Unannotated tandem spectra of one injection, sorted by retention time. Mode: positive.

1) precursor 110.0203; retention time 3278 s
69.0452 (8)
72.9376 (4)
77.9992 (51)
87.0044 (100)
90.9480 (3)
96.0095 (5)
110.0203 (5)

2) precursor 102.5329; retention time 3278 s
56.9654 (100)
58.0657 (3)
59.0610 (11)
60.0814 (2)
61.0078 (3)
70.0131 (42)
72.0813 (3)
74.0968 (3)
79.0183 (42)
88.0233 (7)

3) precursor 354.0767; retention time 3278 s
62.9824 (14)
64.9779 (3)
72.0812 (3)
104.0084 (10)
104.9924 (23)
132.9871 (79)
144.0395 (2)
146.0187 (12)
172.0349 (3)
216.0234 (15)
226.0684 (7)
244.0785 (33)
313.2034 (2)
336.0652 (26)
354.0761 (100)

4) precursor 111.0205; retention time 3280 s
56.9654 (7)
60.0449 (4)
78.9993 (12)
79.0182 (4)
88.0045 (100)
97.0098 (19)
111.0203 (2)

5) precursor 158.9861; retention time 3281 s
56.9654 (10)
58.9611 (41)
64.9778 (4)
72.0812 (4)
76.9284 (8)
76.9333 (59)
90.9769 (45)
94.9438 (15)
97.9916 (48)
100.0757 (4)
106.0418 (7)
115.0468 (10)
116.0019 (36)
117.9595 (100)
117.9974 (10)
118.9669 (2)
134.0121 (12)
135.9698 (12)
136.0080 (13)
139.0178 (10)
157.0277 (3)
158.9859 (12)

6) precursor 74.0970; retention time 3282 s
56.0501 (41)
57.0341 (18)
57.0453 (4)
57.0706 (1)
74.0969 (100)

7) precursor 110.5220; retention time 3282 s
56.9655 (5)
60.0450 (4)
69.0453 (7)
72.9376 (3)
77.9992 (28)
78.9994 (12)
79.0184 (5)
83.0607 (3)
87.0044 (50)
88.0046 (100)
97.0098 (19)
99.0142 (2)

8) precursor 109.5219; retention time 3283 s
69.0453 (8)
72.9376 (4)
77.9992 (55)
82.0657 (2)
86.0066 (4)
87.0044 (100)
90.9479 (3)
96.0095 (4)
98.0139 (3)

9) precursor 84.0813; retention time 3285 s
55.0550 (2)
56.0502 (25)
57.0535 (2)
57.0705 (1)
67.0548 (2)
69.0578 (1)
82.0655 (1)
84.0811 (100)

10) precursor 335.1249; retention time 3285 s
56.0566 (4)
56.9656 (4)
64.9781 (15)
91.0549 (5)
95.0857 (4)
116.8396 (4)
142.1327 (3)
153.0114 (4)
180.1773 (4)
216.9215 (7)
266.8982 (7)
335.1231 (100)

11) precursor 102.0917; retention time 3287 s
56.9654 (100)
61.0079 (8)
70.0131 (40)
79.0183 (45)
88.0236 (7)
102.0918 (6)

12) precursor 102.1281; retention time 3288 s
56.9654 (100)
60.0813 (4)
61.0080 (8)
70.0131 (44)
71.0753 (4)
79.0183 (38)
88.0235 (7)
102.1281 (17)

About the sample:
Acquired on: Q Exactive Plus
Method: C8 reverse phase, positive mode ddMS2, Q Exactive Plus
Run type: blank
Data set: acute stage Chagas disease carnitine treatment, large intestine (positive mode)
